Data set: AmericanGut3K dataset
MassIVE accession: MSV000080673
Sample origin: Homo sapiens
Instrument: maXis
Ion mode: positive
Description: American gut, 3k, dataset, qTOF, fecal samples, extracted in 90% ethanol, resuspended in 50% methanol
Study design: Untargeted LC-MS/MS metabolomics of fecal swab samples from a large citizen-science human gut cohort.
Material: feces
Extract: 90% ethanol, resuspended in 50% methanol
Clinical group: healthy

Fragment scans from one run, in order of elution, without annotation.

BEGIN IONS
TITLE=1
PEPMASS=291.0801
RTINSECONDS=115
207.0524 5
231.0884 19
289.0424 5
289.0899 100
291.0778 24
END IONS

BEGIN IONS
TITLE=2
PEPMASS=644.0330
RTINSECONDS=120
100.9925 36
135.0021 26
255.0498 31
288.9849 35
361.0834 30
401.0526 38
410.8413 31
414.9578 30
476.8319 26
497.9975 29
523.0275 29
602.0038 100
604.0512 30
641.0043 79
END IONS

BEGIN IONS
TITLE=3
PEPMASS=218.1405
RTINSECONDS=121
93.0706 28
135.1107 32
154.1198 46
158.9685 33
172.1324 50
197.0235 31
199.0016 20
200.1274 45
218.1391 100
END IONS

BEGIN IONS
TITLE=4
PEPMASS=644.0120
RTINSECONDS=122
163.0760 7
188.0182 10
230.9140 7
278.8559 9
332.9338 9
542.0053 7
545.0347 7
556.0184 10
562.0323 7
582.4551 7
585.1638 7
632.7544 9
641.0085 29
644.0095 100
END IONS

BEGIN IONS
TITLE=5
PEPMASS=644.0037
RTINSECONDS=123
140.0669 6
143.0707 5
150.0551 5
238.9959 7
300.9699 8
395.2040 5
580.1138 6
582.0102 6
597.5933 6
602.0169 13
636.8585 6
640.9928 11
641.9214 5
644.0060 100
END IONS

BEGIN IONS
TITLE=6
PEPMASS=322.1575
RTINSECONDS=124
95.0173 5
159.0286 5
164.0730 5
181.9573 8
183.0867 7
272.0362 6
286.0718 5
290.0031 7
294.7560 5
303.1040 5
303.1417 100
304.1475 40
305.1474 9
322.1549 51
END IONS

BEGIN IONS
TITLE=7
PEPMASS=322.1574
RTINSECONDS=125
90.9759 7
111.0437 8
171.1212 9
178.8664 13
184.9611 7
203.0175 8
220.8307 7
241.0000 7
297.8863 7
302.1521 6
303.1416 100
304.1504 14
306.8668 7
322.1528 36
END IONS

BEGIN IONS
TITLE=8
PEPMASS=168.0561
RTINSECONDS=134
82.0185 10
84.9579 9
95.0284 6
117.0407 6
125.9905 21
126.0452 47
133.0357 5
139.0532 25
146.0408 7
147.0357 6
148.0593 6
155.0484 8
163.0311 11
168.0560 100
END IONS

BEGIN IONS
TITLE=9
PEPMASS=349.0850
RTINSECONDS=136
133.0185 9
159.0358 9
173.0137 9
175.0359 12
189.0407 10
199.1668 10
205.0366 10
207.0513 13
208.9239 10
265.0620 11
274.8625 13
333.1147 9
347.1552 9
349.0865 100
END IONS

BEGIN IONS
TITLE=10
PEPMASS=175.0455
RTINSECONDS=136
111.0204 11
114.9692 9
132.0870 7
133.0341 26
133.9301 6
135.0254 9
141.0463 9
143.9994 5
145.0163 9
146.0362 15
155.0468 29
175.0449 100
END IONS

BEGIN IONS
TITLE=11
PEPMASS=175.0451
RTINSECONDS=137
95.0214 8
105.1103 7
120.0314 8
126.0461 16
128.1070 9
146.0435 9
147.9584 6
150.9343 6
151.9346 5
155.0462 9
159.0312 7
175.0451 100
END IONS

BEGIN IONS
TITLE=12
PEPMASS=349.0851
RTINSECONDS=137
115.0085 14
133.0198 8
163.0760 9
177.0422 21
194.0519 8
203.0515 9
229.9299 9
245.0646 9
253.1139 11
288.9895 11
304.2060 11
346.6938 9
347.1628 10
349.0878 100
END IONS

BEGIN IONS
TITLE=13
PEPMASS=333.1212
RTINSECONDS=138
147.1175 1
208.8789 1
231.0388 1
233.0881 1
234.0592 1
250.9728 1
259.1380 1
275.0647 1
275.1112 15
276.1159 1
287.1093 1
330.0170 1
330.1106 1
333.1164 100
END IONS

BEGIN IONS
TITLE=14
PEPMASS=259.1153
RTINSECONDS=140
79.0535 7
100.9678 7
175.0613 8
180.0937 7
196.0701 11
202.0158 7
219.0970 5
222.1145 6
223.1064 12
230.2548 7
235.0482 13
259.1151 100
END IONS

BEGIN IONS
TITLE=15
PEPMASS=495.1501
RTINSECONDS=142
81.0723 11
146.0555 8
161.0151 13
180.1016 18
229.0258 12
255.1098 9
341.9981 9
371.1143 10
375.2151 17
386.9618 11
417.2184 9
425.3587 11
433.1658 11
495.1508 100
END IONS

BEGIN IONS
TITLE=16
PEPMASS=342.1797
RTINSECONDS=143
89.0609 32
133.0863 24
177.1083 10
327.2014 100
328.2095 8
END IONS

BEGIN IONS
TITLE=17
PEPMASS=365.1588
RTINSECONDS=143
147.0530 7
171.1358 6
188.9923 6
232.9193 8
247.0656 10
258.2686 7
258.8532 6
300.1753 6
321.0352 8
321.1145 6
359.2364 6
363.0767 6
363.1622 51
365.1605 100
END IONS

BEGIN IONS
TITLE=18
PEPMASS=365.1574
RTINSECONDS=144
363.1636 100
365.1592 97
END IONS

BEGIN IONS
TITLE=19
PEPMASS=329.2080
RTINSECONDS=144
89.0599 100
90.0636 7
133.0867 88
134.0894 7
177.1118 27
178.1186 4
221.1419 5
327.2017 76
END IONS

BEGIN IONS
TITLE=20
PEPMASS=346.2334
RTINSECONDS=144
89.0605 47
133.0874 45
177.1143 16
327.2016 100
328.2051 29
329.2079 4
344.2295 4
END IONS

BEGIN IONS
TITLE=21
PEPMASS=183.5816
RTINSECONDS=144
104.9885 16
125.9618 18
126.0460 67
131.9742 16
133.0145 16
135.0529 33
139.0520 79
140.0528 19
141.9592 23
148.0621 43
159.9703 69
161.0635 100
162.0647 19
163.0295 28
END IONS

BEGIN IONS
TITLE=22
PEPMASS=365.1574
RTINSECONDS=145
305.1580 11
363.1631 100
365.1605 12
END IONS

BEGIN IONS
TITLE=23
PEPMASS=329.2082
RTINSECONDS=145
89.0600 100
133.0870 98
134.0912 11
177.1138 48
178.1153 5
221.1392 6
239.1515 5
283.1747 9
327.2030 66
329.2050 5
END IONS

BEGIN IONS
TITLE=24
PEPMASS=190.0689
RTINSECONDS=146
86.9731 3
104.0312 3
117.0439 5
126.0453 8
139.0576 6
148.0529 4
154.1272 3
159.0371 2
161.0659 23
163.0279 7
168.0554 8
169.0035 2
173.0828 3
190.0683 100
END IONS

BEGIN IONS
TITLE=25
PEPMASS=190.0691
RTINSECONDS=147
97.1045 6
108.0320 5
126.0452 6
132.9597 5
139.0563 24
145.0210 5
149.9655 5
161.0692 33
165.0425 5
167.0238 4
168.0550 5
169.0295 4
177.0609 4
190.0691 100
END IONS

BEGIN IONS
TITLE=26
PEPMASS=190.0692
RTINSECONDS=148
81.0711 6
113.0422 7
129.0998 6
148.0634 6
155.0183 5
161.0661 45
162.0702 12
190.0683 100
END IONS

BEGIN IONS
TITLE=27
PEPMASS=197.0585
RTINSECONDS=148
107.0866 7
128.9481 5
133.0297 4
136.9054 6
139.0545 18
147.0501 7
148.0584 14
155.0453 19
158.8858 7
168.0575 40
176.0397 9
177.0363 10
179.1147 5
197.0586 100
END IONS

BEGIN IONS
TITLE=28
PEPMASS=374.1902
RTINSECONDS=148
89.0598 11
103.0400 100
133.0877 8
147.0665 30
147.1034 10
191.0885 13
235.1160 22
251.1481 18
279.1443 28
309.1554 52
319.1389 42
355.1606 47
356.1659 17
372.1870 20
END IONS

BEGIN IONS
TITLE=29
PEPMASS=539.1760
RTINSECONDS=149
130.0885 7
141.0898 10
193.0801 7
194.9817 7
221.9458 10
227.0991 7
295.1212 7
314.9391 9
343.1741 7
460.9990 9
461.0982 7
491.1945 8
495.5909 10
539.1779 100
END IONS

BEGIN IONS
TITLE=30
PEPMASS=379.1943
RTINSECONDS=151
121.1060 7
133.9713 8
176.9601 6
204.9932 7
225.0923 7
236.0235 6
264.1380 7
313.1679 6
319.1360 55
320.1396 11
359.2094 6
376.1187 6
377.1431 100
379.1982 21
END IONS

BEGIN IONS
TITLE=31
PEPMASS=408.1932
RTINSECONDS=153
349.1851 64
350.1888 12
351.1860 3
408.1932 100
END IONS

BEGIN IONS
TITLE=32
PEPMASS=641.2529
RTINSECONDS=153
89.0612 13
133.0865 28
156.0118 14
177.1120 12
221.1361 4
271.0309 10
272.0372 6
371.2277 100
372.2309 23
END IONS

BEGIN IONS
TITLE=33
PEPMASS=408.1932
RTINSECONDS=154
349.1840 62
350.1877 10
408.1931 100
END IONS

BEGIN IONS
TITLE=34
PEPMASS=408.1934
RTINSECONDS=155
349.1838 50
350.1895 11
408.1931 100
END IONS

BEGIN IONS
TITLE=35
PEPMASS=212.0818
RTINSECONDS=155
113.0637 12
115.0572 9
125.9894 13
139.0511 11
145.0166 5
146.0414 19
148.0557 13
161.0661 37
174.0738 8
179.1023 7
183.0849 14
184.0845 12
189.0412 6
212.0831 100
END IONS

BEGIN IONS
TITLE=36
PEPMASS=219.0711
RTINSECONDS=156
116.0239 6
126.0416 11
139.0556 8
146.0438 25
148.0636 10
155.0456 18
157.0380 7
159.0484 11
161.0660 15
163.0262 9
168.0558 22
169.0611 8
190.0698 27
219.0730 100
END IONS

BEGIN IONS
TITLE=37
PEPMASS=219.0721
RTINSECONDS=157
115.0053 9
139.0561 21
148.0593 21
155.0408 21
159.0496 10
161.0653 31
168.0589 17
169.0521 10
181.0729 9
187.0009 8
190.0682 35
191.0723 8
196.9939 11
219.0731 100
END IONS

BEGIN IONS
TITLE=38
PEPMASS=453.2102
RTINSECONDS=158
209.9811 1
218.1135 1
228.9723 1
246.9283 2
325.0859 2
349.1850 1
384.9500 1
385.3564 2
393.2125 2
425.9780 1
435.2177 2
450.2305 2
451.2131 25
453.2093 100
END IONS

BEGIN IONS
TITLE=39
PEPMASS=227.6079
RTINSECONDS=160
115.0110 10
118.9899 7
137.0152 7
139.0539 10
145.0176 20
161.0650 36
163.0330 13
180.1106 6
183.0783 24
189.0455 29
205.0923 100
206.0923 18
207.0517 18
210.0950 6
END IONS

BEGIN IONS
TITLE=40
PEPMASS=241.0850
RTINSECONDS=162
103.0410 10
111.0275 8
139.0526 11
146.0423 14
154.0316 8
155.0464 10
159.0473 13
161.0659 25
168.0562 31
183.0797 28
190.0675 15
203.0734 13
212.0800 19
241.0854 100
END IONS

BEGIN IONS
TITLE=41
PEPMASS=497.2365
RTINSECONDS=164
177.0620 2
185.1231 2
189.1610 1
200.0156 1
320.1203 1
394.9801 1
470.9727 1
495.1040 2
495.2418 31
497.2357 100
END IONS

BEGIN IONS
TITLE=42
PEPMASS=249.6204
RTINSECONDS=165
145.0183 28
148.0584 9
161.0658 65
163.0273 26
174.0711 16
183.0820 12
189.0448 26
205.0932 51
206.9823 8
207.0556 28
225.0607 10
227.1074 100
233.0698 35
234.0719 21
END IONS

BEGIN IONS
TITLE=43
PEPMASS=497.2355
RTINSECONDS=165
437.2347 12
495.2413 100
497.2372 16
END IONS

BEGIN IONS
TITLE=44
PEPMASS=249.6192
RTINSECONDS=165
89.0591 9
100.9926 13
139.0466 11
145.0204 22
161.0646 16
163.0260 16
164.0727 6
183.0799 18
189.0413 27
196.0867 11
205.0943 28
207.0528 53
227.1048 100
233.0691 26
END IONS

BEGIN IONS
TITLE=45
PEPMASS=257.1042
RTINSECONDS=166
89.0588 30
132.9579 22
134.9772 20
146.0395 20
147.0406 27
159.0138 18
160.0467 17
161.0612 55
182.0865 17
183.0833 27
204.0712 33
205.0923 24
227.1084 40
257.1049 100
END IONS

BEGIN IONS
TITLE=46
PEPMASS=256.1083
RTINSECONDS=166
151.0302 9
155.0437 9
160.0467 9
168.0574 21
174.0727 13
181.0732 10
182.0675 11
183.0821 14
189.0473 11
205.0924 20
207.0548 11
229.0997 9
251.0801 9
256.1093 100
END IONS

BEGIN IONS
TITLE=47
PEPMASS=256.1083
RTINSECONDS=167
131.0880 10
139.0567 12
140.0561 10
159.0510 12
168.0560 11
183.0833 22
205.0944 22
209.0975 11
227.1036 20
234.0872 22
239.1502 11
247.0890 10
252.9473 11
256.1101 100
END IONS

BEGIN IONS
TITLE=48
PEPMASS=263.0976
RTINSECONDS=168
139.0521 17
146.0410 9
168.0570 16
177.0450 20
181.0658 26
183.0762 14
203.0731 20
205.1016 11
212.0796 10
221.0743 10
225.0657 10
225.0889 11
233.0745 16
263.0977 100
END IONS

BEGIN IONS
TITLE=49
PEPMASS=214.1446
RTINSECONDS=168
83.0860 24
107.0882 5
123.0803 4
126.0940 58
127.0932 16
130.9676 5
151.0568 3
177.0897 5
185.0323 3
196.1376 17
197.1396 4
214.1455 100
END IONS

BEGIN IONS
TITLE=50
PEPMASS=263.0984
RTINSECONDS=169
133.0170 17
146.0441 25
152.0636 21
159.0358 12
159.0528 20
161.0641 34
168.0570 45
181.0634 13
203.0802 35
212.0842 35
225.0915 22
234.0983 15
240.0915 17
263.0972 100
END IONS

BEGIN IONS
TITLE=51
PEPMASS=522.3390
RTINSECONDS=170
87.0447 5
89.0604 51
133.0868 44
177.1130 21
221.1402 7
503.3066 100
504.3101 20
505.3122 5
520.3329 96
522.3391 5
END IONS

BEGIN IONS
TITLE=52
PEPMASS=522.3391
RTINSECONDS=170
89.0604 50
133.0871 51
177.1132 19
221.1393 7
503.3072 100
504.3094 21
505.3127 6
520.3330 88
522.3392 6
END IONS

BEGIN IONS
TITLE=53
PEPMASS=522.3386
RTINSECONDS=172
87.0449 4
89.0601 50
133.0868 50
177.1136 19
221.1400 8
503.3069 100
504.3104 20
505.3083 6
520.3327 85
END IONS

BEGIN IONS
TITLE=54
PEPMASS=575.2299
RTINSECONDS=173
144.0725 5
177.1122 6
190.0321 3
323.1020 6
430.2112 5
448.1022 4
473.1942 5
517.2224 46
518.2294 9
531.2345 6
572.2311 4
572.3262 8
573.1863 4
575.2280 100
END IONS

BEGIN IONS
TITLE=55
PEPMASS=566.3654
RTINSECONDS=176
87.0443 4
89.0605 41
133.0869 38
177.1134 15
221.1393 6
547.3332 68
548.3358 14
564.3588 100
566.3652 5
END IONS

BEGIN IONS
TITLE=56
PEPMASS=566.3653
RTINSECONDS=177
89.0605 43
133.0870 40
177.1130 15
221.1378 4
309.1901 5
547.3334 66
548.3347 16
564.3589 100
566.3632 7
END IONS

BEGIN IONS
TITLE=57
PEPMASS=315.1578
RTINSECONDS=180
89.0613 10
133.0885 5
145.0178 3
161.0661 4
163.0291 4
189.0457 5
196.0863 3
207.0541 4
233.0707 8
240.1142 4
251.0823 9
277.0967 8
293.1451 8
315.1573 100
END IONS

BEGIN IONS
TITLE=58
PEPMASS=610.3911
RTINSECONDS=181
89.0601 42
133.0870 38
177.1125 15
591.3591 49
592.3602 9
608.3849 100
610.3929 7
END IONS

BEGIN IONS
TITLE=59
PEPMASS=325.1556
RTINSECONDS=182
89.0628 8
121.1023 8
126.0920 16
136.0754 21
164.0725 100
165.0713 22
182.0823 65
183.0920 8
190.1142 13
205.0192 10
236.9591 8
277.2070 10
323.1511 19
325.1566 69
END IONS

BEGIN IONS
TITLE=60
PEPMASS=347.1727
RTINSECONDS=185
89.0559 66
133.0876 93
181.0659 57
193.0661 45
210.0510 64
224.9242 64
235.0879 100
243.1492 85
248.0975 43
272.1299 69
293.1328 49
302.1525 49
337.6745 52
344.6636 42
END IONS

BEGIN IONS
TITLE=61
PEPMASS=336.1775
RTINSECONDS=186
89.0595 100
133.0851 43
139.0489 17
155.1034 19
166.0886 52
169.0831 17
174.0737 26
196.0839 18
207.0578 20
233.0722 28
277.0976 29
315.1594 24
318.1910 19
329.1917 25
END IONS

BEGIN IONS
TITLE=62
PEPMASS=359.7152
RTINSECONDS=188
89.0599 100
133.0884 54
144.0768 38
166.0920 40
177.1114 12
188.1076 39
189.0466 20
210.1191 23
221.1375 12
232.1296 44
233.0718 17
277.0965 15
337.1725 17
351.2020 34
END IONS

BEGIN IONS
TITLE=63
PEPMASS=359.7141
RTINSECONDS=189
87.0475 12
89.0606 100
133.0870 66
144.0777 49
166.0923 42
177.1132 44
188.1035 42
196.0881 18
210.1157 44
232.1291 13
233.0671 19
284.1783 9
337.6660 11
351.1981 17
END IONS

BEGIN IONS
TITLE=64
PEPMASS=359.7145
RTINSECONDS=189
89.0606 100
103.0386 35
133.0873 83
144.0751 41
145.0186 29
151.0665 29
166.0884 24
177.1171 25
188.1020 64
195.0947 33
210.1176 41
262.1224 29
337.1691 41
351.2040 35
END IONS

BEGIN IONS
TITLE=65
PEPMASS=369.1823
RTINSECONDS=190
89.0614 9
103.0365 6
166.0886 5
186.0932 4
188.1049 4
196.0860 4
207.0642 4
210.1149 4
324.6530 4
360.0094 3
361.4368 4
362.7330 4
367.2002 3
369.1837 100
END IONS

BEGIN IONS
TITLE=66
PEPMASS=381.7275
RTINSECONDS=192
89.0594 100
133.0871 73
144.0790 36
166.0915 64
177.1139 32
188.1057 87
210.1216 28
218.1024 19
221.1411 19
232.1269 13
254.1436 23
362.2234 15
373.2171 65
373.7184 18
END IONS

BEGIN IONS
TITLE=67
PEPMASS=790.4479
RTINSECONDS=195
133.0856 3
147.0867 1
421.1362 1
438.9322 2
474.2776 2
786.4855 5
787.3619 2
788.2969 2
788.3820 2
788.4536 1
790.4503 100
END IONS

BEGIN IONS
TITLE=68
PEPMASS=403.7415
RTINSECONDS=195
89.0600 100
103.0404 20
133.0857 67
144.0784 29
166.0908 31
177.1156 22
188.1023 37
199.1251 19
210.1168 23
221.1404 21
232.1298 39
381.1936 18
395.2293 38
395.7300 21
END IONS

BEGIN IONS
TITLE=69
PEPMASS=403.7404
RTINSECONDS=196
89.0593 100
103.0404 19
103.0744 13
133.0870 70
144.0779 62
146.0975 18
155.0996 23
166.0890 51
173.0822 15
177.1131 68
188.1026 46
221.1377 14
395.2292 38
395.7296 23
END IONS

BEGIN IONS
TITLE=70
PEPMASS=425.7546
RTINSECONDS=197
89.0601 100
133.0870 73
144.0786 41
166.0920 24
177.1127 30
188.1023 34
210.1166 36
221.1390 16
232.1341 20
254.1422 21
276.1573 12
406.2489 17
417.2467 37
417.7373 27
END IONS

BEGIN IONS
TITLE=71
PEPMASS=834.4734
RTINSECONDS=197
88.0470 2
133.0809 2
175.1469 2
256.1239 2
267.1267 2
268.1376 2
308.6802 2
427.1509 2
428.1755 2
551.2800 2
623.1253 2
741.4327 2
830.5255 4
834.4759 100
END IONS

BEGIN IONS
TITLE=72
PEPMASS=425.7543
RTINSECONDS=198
89.0602 100
133.0875 67
144.0773 26
166.0915 57
177.1131 44
188.1058 41
210.1192 25
221.1387 19
232.1309 18
243.1535 24
254.1449 21
406.2493 26
417.2411 53
417.7469 15
END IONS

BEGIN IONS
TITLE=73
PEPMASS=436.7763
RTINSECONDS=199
80.0558 8
89.0601 91
124.0809 12
133.0875 58
144.0781 26
155.0996 15
166.0925 20
177.1128 39
188.1047 14
199.1256 18
221.1391 15
243.1501 15
428.2658 11
435.2218 100
END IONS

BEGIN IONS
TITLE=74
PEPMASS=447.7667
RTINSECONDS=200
89.0608 87
133.0866 100
166.0921 50
177.1124 86
188.1067 69
210.1149 21
221.1403 38
232.1337 47
254.1436 28
417.2453 17
436.7934 17
437.7927 17
439.2527 61
439.7590 33
END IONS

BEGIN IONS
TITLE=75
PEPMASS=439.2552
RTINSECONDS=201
89.0603 100
102.0711 8
103.0398 8
124.0806 10
133.0869 83
144.0775 21
166.0921 26
177.1136 43
188.1040 27
199.1261 18
210.1176 23
219.1219 8
221.1401 27
232.1310 14
END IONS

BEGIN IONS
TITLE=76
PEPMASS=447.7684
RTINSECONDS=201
89.0597 87
124.0820 13
133.0857 100
144.0788 23
166.0898 19
177.1102 24
188.1046 44
210.1174 40
221.1436 22
232.1279 19
276.1564 15
428.2605 12
439.2555 44
439.7641 21
END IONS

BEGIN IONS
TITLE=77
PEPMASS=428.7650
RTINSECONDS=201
80.0549 21
87.0476 15
89.0592 100
102.0677 12
103.0400 10
124.0831 16
133.0887 90
146.0981 12
155.0970 21
168.1030 9
177.1145 52
185.1086 8
190.1258 15
221.1413 14
END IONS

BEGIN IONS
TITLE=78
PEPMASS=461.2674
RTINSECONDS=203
87.0455 5
89.0604 100
133.0868 70
144.0789 23
155.1019 11
166.0931 22
177.1132 27
188.1056 20
199.1257 15
210.1215 13
221.1410 20
232.1299 12
254.1441 5
265.1677 6
END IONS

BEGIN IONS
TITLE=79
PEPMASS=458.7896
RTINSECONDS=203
80.0553 13
89.0612 93
133.0881 100
144.0786 17
155.1039 32
166.0925 25
177.1131 35
188.1048 12
199.1278 22
210.1189 14
221.1398 51
243.1539 17
450.2936 14
457.2339 49
END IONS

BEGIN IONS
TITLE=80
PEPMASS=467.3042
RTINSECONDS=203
89.0609 86
103.0394 24
133.0853 100
166.0914 22
177.1125 59
188.1058 30
210.1167 21
221.1391 33
232.1282 17
243.1532 13
450.2825 13
458.7901 25
461.7767 13
465.2399 17
END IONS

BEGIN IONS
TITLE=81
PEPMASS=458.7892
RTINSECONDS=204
87.0456 13
89.0608 75
102.0705 14
103.0400 11
133.0872 100
144.0792 21
155.1013 12
177.1110 50
199.1263 10
210.1175 20
221.1402 20
232.1362 11
243.1526 10
457.2360 34
END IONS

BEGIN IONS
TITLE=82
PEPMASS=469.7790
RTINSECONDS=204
89.0601 100
133.0874 68
144.0773 27
166.0875 22
177.1136 37
188.1046 21
210.1163 36
221.1402 25
232.1296 17
243.1593 17
254.1401 34
450.2763 22
461.2675 34
461.7776 30
END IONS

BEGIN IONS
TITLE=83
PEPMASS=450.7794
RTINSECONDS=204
89.0605 100
102.0673 8
124.0845 20
133.0856 94
134.0928 12
155.0990 12
164.1112 9
177.1131 58
178.1172 10
199.1256 12
205.1116 6
217.1146 9
221.1391 13
222.1435 6
END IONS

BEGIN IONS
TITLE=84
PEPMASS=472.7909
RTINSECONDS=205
80.0566 19
87.0474 10
89.0604 92
102.0694 22
124.0819 21
133.0884 100
134.0900 8
155.0996 16
177.1125 65
199.1288 15
221.1400 10
309.1960 10
447.0922 12
461.7670 16
END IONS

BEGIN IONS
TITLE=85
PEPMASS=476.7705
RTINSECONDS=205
89.0588 100
103.0417 52
133.0868 99
155.1019 58
177.1129 75
210.1204 58
219.1222 46
232.7350 44
243.1515 58
254.1447 49
262.1294 39
465.7729 52
468.2532 50
474.2414 50
END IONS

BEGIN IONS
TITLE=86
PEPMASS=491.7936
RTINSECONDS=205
89.0606 100
133.0878 84
144.0794 20
166.0935 50
177.1121 41
188.1045 28
210.1176 32
221.1398 18
232.1313 47
472.7862 15
481.2972 18
483.2806 53
483.7780 25
491.7915 45
END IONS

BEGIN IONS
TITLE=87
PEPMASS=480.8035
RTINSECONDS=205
89.0594 86
131.0719 10
133.0869 100
155.0988 15
166.0892 22
177.1136 71
188.0983 7
199.1254 10
210.1169 15
221.1420 39
243.1559 13
265.1673 9
274.6947 7
479.2523 43
END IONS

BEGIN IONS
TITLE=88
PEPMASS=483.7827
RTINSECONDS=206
80.0549 9
89.0604 100
131.0743 15
133.0870 90
144.0780 21
155.1002 17
166.0926 23
177.1134 50
188.1065 35
210.1154 20
221.1394 26
232.1280 21
265.1678 10
276.1622 10
END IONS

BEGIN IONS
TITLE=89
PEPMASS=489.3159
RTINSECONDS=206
89.0602 84
131.0729 19
133.0876 100
166.0899 21
199.1232 20
210.1189 24
221.1421 35
232.1302 25
243.1524 24
480.8078 40
481.3068 20
483.2837 49
487.2648 31
487.7741 23
END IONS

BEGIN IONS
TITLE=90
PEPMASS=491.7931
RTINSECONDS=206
89.0608 83
133.0871 100
144.0796 28
166.0887 54
177.1131 45
188.1055 67
210.1195 48
221.1406 19
232.1295 29
254.1449 35
472.2929 21
483.2833 70
483.7839 31
491.7871 56
END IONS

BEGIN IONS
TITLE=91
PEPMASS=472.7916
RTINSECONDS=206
80.0535 13
87.0457 30
89.0607 90
102.0671 16
131.0715 17
133.0864 100
146.0952 11
155.1012 59
164.1033 13
177.1136 63
199.1286 20
221.1372 27
222.1401 12
461.2854 12
END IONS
